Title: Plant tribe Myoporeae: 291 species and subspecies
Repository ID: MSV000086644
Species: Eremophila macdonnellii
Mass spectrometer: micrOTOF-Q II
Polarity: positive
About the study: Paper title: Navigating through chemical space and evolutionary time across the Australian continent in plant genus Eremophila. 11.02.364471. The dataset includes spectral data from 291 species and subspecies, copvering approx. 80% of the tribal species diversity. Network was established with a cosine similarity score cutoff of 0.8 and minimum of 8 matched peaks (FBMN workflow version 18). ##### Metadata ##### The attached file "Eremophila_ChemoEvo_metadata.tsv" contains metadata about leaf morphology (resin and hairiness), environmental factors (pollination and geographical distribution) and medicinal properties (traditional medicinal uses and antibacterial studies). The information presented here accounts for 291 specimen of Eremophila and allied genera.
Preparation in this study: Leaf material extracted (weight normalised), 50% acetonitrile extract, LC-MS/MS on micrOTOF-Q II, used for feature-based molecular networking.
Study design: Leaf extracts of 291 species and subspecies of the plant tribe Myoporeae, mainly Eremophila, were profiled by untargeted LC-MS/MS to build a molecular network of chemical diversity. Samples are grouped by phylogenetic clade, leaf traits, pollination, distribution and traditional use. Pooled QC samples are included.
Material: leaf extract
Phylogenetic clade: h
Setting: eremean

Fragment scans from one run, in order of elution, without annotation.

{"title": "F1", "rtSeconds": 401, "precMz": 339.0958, "data": [[177.0544, 100], [145.0276, 31], [178.0593, 14], [97.0272, 9], [85.0242, 7], [117.0277, 7], [81.0345, 4], [253.0763, 4], [149.0576, 4], [71.0505, 4], [69.0323, 3], [69.0709, 3], [146.0336, 3]]}

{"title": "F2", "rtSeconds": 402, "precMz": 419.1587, "data": [[205.0859, 100], [173.0595, 59], [167.0699, 52], [217.0852, 45], [330.1076, 30], [235.0933, 24], [331.1157, 16], [383.1490, 14], [206.0896, 13], [190.0596, 13], [219.0984, 12], [187.0728, 11], [218.0943, 11], [203.0702, 10], [291.1000, 10], [315.0815, 10], [145.0661, 9], [174.0588, 9], [247.0951, 9], [351.1238, 8], [343.1219, 8], [323.1193, 8], [265.1131, 7], [175.0758, 7], [236.0987, 6], [352.1500, 6], [368.1516, 6], [159.0932, 6]]}

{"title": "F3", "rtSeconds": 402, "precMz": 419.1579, "data": [[205.0848, 100], [217.0855, 62], [167.0709, 56], [173.0584, 51], [330.1070, 29], [331.1142, 16], [206.0880, 14], [235.0929, 13], [247.1061, 13], [174.0635, 13], [315.0827, 10], [351.1245, 9], [145.0621, 9], [190.0672, 9], [161.0551, 8], [383.1544, 8], [191.0663, 8], [203.0710, 8], [187.0748, 7], [168.0714, 7], [159.0792, 7], [218.0915, 7], [117.0712, 7], [265.1107, 7], [271.1113, 7], [384.1683, 6], [167.1235, 6], [107.0465, 6]]}

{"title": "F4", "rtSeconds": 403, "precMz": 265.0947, "data": [[173.0613, 100], [145.0658, 97], [190.0624, 91], [217.0843, 49], [117.0686, 38], [203.0679, 17], [205.0852, 16], [146.0694, 13], [147.0795, 13], [191.0711, 12], [174.0582, 10], [115.0566, 8], [118.0669, 8], [156.0553, 7], [127.0510, 7], [157.0597, 7], [202.0675, 6], [155.0728, 6], [187.0718, 6], [190.1584, 5]]}

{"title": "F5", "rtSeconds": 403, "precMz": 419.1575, "data": [[205.0844, 100], [167.0707, 64], [217.0851, 62], [330.1108, 40], [173.0600, 35], [247.0967, 19], [159.0771, 16], [235.0957, 16], [190.0662, 14], [206.0917, 14], [203.0745, 13], [383.1522, 12], [174.0588, 11], [315.0804, 11], [265.1007, 11], [235.1321, 10], [187.0726, 9], [145.0632, 9], [323.1291, 9], [223.0973, 8], [331.1231, 8], [218.0934, 8], [219.0984, 8], [191.0652, 8], [205.1523, 8], [351.1274, 8], [181.0458, 7], [168.0790, 7]]}

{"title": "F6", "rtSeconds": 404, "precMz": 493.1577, "data": [[177.0548, 100], [339.1092, 23], [178.0572, 13], [340.1120, 7], [321.0886, 5], [97.0287, 4], [117.0807, 4], [195.0696, 4], [145.0518, 4], [163.0599, 4], [145.0258, 3]]}

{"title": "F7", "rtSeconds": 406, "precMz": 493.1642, "data": [[177.0548, 100], [339.1091, 23], [178.0581, 13], [340.1084, 8], [195.0641, 7], [121.1049, 5], [145.0330, 4]]}

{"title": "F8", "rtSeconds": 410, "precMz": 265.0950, "data": [[145.0644, 100], [173.0609, 97], [217.0880, 43], [190.0626, 36], [117.0705, 27], [205.0859, 21], [203.0704, 15], [115.0525, 13], [174.0622, 11], [155.0603, 9], [156.0591, 9], [175.0738, 9], [218.0868, 8], [191.0669, 7], [202.0627, 7], [146.0704, 7], [204.0728, 6], [147.0826, 6], [118.0728, 5], [159.0763, 5], [143.0471, 5], [127.0569, 4], [157.0635, 4], [206.0899, 4], [129.0731, 4], [131.0828, 3], [128.0594, 3], [131.0499, 3]]}

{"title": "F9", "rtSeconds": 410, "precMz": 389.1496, "data": [[137.0603, 100], [167.0688, 73], [175.0750, 73], [217.0832, 55], [205.0874, 49], [187.0765, 41], [247.0951, 35], [353.1342, 25], [300.0972, 24], [301.1009, 19], [189.0886, 16], [173.0602, 15], [235.0872, 15], [261.0931, 12], [159.0775, 12], [277.0823, 12], [309.1084, 11], [313.1090, 11], [293.1083, 10], [269.0756, 10], [206.0861, 9], [353.1763, 9], [321.1137, 9], [281.1203, 9], [195.0680, 9], [314.1007, 9], [138.0692, 9], [157.0588, 8]]}

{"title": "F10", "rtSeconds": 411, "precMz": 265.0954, "data": [[145.0645, 100], [173.0614, 94], [217.0873, 67], [190.0623, 66], [117.0703, 41], [205.0866, 24], [174.0658, 21], [203.0720, 16], [115.0540, 13], [155.0622, 12], [191.0649, 12], [146.0697, 11], [156.0575, 11], [175.0738, 11], [147.0811, 11], [157.0601, 10], [159.0793, 9], [218.0859, 9], [202.0620, 8], [127.0519, 6], [130.0396, 5], [204.0753, 4], [175.0338, 4], [235.0966, 3], [143.0524, 3], [220.1138, 3], [187.0802, 3], [118.0821, 3]]}

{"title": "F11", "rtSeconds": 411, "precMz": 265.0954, "data": [[173.0594, 100], [145.0645, 90], [217.0871, 48], [190.0616, 33], [205.0850, 26], [117.0699, 24], [174.0623, 15], [203.0676, 14], [156.0558, 13], [218.0978, 10], [146.0686, 9], [155.0605, 9], [147.0805, 8], [191.0647, 8], [202.0612, 7], [115.0551, 6], [175.0744, 6], [127.0565, 5], [187.0723, 5], [159.0777, 4], [143.0478, 4], [157.0652, 4], [206.0894, 3], [129.0706, 3], [184.0576, 3], [161.0605, 3], [91.0540, 3], [132.0537, 2]]}

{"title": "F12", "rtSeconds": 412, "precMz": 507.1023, "data": [[331.0803, 100], [131.0494, 59], [163.0360, 23], [332.0817, 23], [181.0473, 15], [211.1742, 10], [135.0446, 9], [127.0454, 7], [153.0565, 7], [132.0571, 7], [103.0585, 6], [212.1761, 5]]}

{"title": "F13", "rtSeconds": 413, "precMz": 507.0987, "data": [[331.0805, 100], [131.0485, 38], [163.0412, 22], [332.0803, 16], [211.1688, 12], [181.0496, 10], [135.0517, 7], [145.0491, 7], [85.0255, 6], [97.0317, 5], [127.0410, 5], [302.2325, 4], [332.1408, 4]]}

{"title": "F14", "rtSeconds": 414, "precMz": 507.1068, "data": [[331.0811, 100], [131.0486, 35], [332.0848, 19], [163.0411, 15], [181.0535, 9], [211.1747, 9], [333.0973, 5], [85.0279, 4], [212.1742, 4], [127.0358, 4], [163.0803, 4], [135.0471, 3], [329.1255, 3]]}

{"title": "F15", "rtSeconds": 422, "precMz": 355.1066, "data": [[165.0546, 100], [163.0387, 32], [135.0446, 21], [137.0592, 16], [319.0926, 13], [309.1102, 11], [337.1068, 8], [166.0588, 8], [307.0890, 7], [175.0719, 7], [177.0502, 6], [279.0995, 6], [175.0284, 6], [277.0805, 6], [69.0705, 5], [161.0547, 5], [164.0418, 5], [320.0978, 4], [151.0418, 4], [338.1292, 3], [305.0872, 3], [323.0948, 3], [254.1129, 3], [173.0614, 2], [161.0983, 2], [138.0641, 2], [310.1204, 2], [74.9980, 2]]}

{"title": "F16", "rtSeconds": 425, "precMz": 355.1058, "data": [[165.0548, 100], [163.0364, 20], [137.0581, 20], [319.0948, 14], [135.0430, 11], [166.0617, 9], [175.0355, 7], [309.0997, 7], [151.0397, 6], [310.1154, 6], [161.0581, 4], [277.0878, 4], [337.1012, 4], [323.0902, 4], [164.0425, 3], [338.1064, 3], [203.0594, 3], [320.1408, 3], [159.0717, 2], [173.0522, 2], [283.0781, 2], [164.0750, 2], [203.0955, 2], [177.0529, 2], [307.1000, 2], [159.0417, 2], [185.0614, 2], [320.0843, 2]]}

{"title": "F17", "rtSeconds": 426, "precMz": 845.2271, "data": [[163.0393, 100], [337.0905, 53], [319.0805, 21], [517.1393, 19], [181.0520, 16], [499.1343, 14], [131.0506, 10], [338.0974, 10], [293.0742, 9], [149.0592, 9], [145.0272, 9], [164.0400, 5], [325.0621, 5], [343.1575, 5], [647.1799, 5], [481.1023, 5], [500.1221, 5], [320.0783, 4]]}

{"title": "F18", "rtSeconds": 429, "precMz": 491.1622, "data": [[149.0592, 100], [167.0702, 67], [331.0776, 33], [149.0910, 24], [127.0367, 18], [121.0637, 17], [150.0575, 14], [93.0691, 12], [85.0281, 11], [131.0464, 9], [109.0245, 7], [332.0877, 6], [81.0315, 6], [77.0361, 5], [293.1260, 5], [311.1391, 5], [163.0845, 5]]}

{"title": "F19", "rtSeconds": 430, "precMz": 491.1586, "data": [[149.0586, 100], [167.0704, 47], [331.0869, 44], [121.0633, 25], [127.0389, 22], [85.0270, 11], [93.0701, 11], [150.0633, 10], [168.0755, 7], [145.0523, 6], [332.0687, 6], [177.0667, 5], [77.0367, 5], [81.0268, 5]]}

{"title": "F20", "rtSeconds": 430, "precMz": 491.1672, "data": [[149.0585, 100], [167.0697, 68], [331.0848, 28], [85.0263, 21], [93.0692, 12], [121.0655, 10], [127.0413, 10], [131.0525, 10], [163.0588, 9], [177.0585, 8], [150.0599, 8], [97.0284, 7], [109.0249, 7], [65.0478, 6], [311.1586, 6], [94.0839, 6], [293.1426, 5], [332.0795, 5], [145.0469, 5], [207.1432, 5]]}

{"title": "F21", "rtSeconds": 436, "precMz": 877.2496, "data": [[177.0569, 100], [339.0899, 26], [181.0525, 25], [369.1368, 14], [531.1447, 14], [163.0423, 13], [178.0562, 13], [679.1923, 9], [549.1712, 8], [485.1429, 7], [131.0495, 6], [697.2086, 6], [177.1419, 6], [532.1233, 5]]}

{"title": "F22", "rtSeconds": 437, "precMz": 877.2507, "data": [[177.0543, 100], [369.1143, 35], [339.0951, 28], [178.0541, 19], [181.0540, 18], [531.1416, 9], [163.0385, 8], [131.0471, 8], [481.1410, 8], [549.1736, 6], [340.0962, 6], [182.0497, 6], [550.1490, 6], [181.1402, 6], [293.0748, 5], [357.2429, 5], [135.0406, 5], [145.0275, 5]]}

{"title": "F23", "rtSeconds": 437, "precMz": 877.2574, "data": [[177.0536, 100], [181.0501, 24], [178.0557, 11], [339.0899, 11], [369.1127, 11], [531.1567, 7], [131.0458, 5], [499.1459, 5], [163.0389, 5], [311.0876, 5], [340.0881, 5], [370.1204, 4], [481.1585, 4], [145.0342, 4], [698.2088, 4], [351.1007, 3]]}

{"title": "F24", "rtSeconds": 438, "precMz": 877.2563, "data": [[177.0538, 100], [339.0851, 25], [369.1194, 17], [181.0524, 16], [531.1293, 11], [178.0535, 9], [549.1514, 8], [369.2132, 7], [293.1016, 6], [643.1677, 6], [531.2023, 5], [661.1947, 5], [358.1132, 5], [203.0667, 4], [679.1865, 4], [549.3019, 4], [698.3494, 4], [481.1953, 4], [163.0410, 4], [721.2883, 4], [325.0972, 4], [513.1747, 4], [145.0301, 4]]}

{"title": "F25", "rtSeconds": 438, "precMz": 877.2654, "data": [[177.0544, 100], [339.0866, 21], [181.0499, 19], [369.1137, 18], [531.1584, 11], [549.1761, 8], [178.0575, 8], [513.1370, 7], [163.0315, 7], [532.1444, 6], [145.0229, 5], [549.2662, 5], [661.1746, 4], [311.0876, 4], [370.1287, 4], [340.0887, 4], [533.1474, 4]]}

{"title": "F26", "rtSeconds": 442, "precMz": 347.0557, "data": [[131.0488, 100], [163.0395, 28], [132.0509, 15], [103.0554, 12], [181.0057, 11], [182.9925, 9], [135.0439, 5], [150.0309, 5], [164.0390, 5], [182.0187, 5], [241.0764, 5], [125.0126, 4]]}

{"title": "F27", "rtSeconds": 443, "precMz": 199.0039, "data": [[79.0538, 100], [118.0409, 99], [77.0385, 92], [125.0155, 85], [107.0490, 71], [89.0370, 43], [135.0439, 32], [127.0104, 21], [90.0484, 18], [153.0123, 13], [105.0442, 13], [98.9987, 12], [80.0570, 11], [95.0521, 9], [93.0340, 9], [145.0253, 9], [154.9986, 9], [126.0194, 8], [119.0449, 8], [108.0504, 8], [121.0258, 8], [152.0014, 7], [65.0364, 6], [181.0054, 6], [81.0315, 6], [78.0398, 6], [53.0371, 6], [115.0382, 5]]}

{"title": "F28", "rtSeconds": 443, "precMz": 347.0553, "data": [[131.0499, 100], [163.0368, 25], [181.0050, 11], [103.0535, 10], [132.0535, 10], [164.0419, 3], [121.0287, 3], [125.0176, 3], [155.0106, 2], [199.0151, 2], [107.0554, 2], [257.0739, 2], [77.0393, 2], [107.1034, 2], [149.0440, 2]]}

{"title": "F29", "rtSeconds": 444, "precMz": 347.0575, "data": [[131.0490, 100], [163.0386, 26], [103.0540, 11], [181.0063, 10], [132.0512, 6], [107.0459, 2], [164.0418, 2], [135.0447, 2], [183.0026, 2], [153.0084, 1], [182.0100, 1], [329.1436, 1], [311.1366, 1], [150.0308, 1], [125.0151, 1], [199.0090, 1]]}

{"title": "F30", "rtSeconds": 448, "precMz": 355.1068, "data": [[165.0546, 100], [163.0379, 32], [137.0609, 27], [319.0940, 17], [166.0574, 17], [177.0543, 14], [135.0471, 12], [309.1089, 11], [161.0641, 9], [305.0977, 7], [320.0941, 7], [175.0388, 6], [201.0523, 6], [254.0910, 5], [310.1038, 5], [105.0365, 5], [151.0400, 5], [284.1060, 5], [337.1483, 5], [249.1039, 4], [188.0675, 4], [307.0971, 4], [138.0234, 4], [259.0744, 4]]}
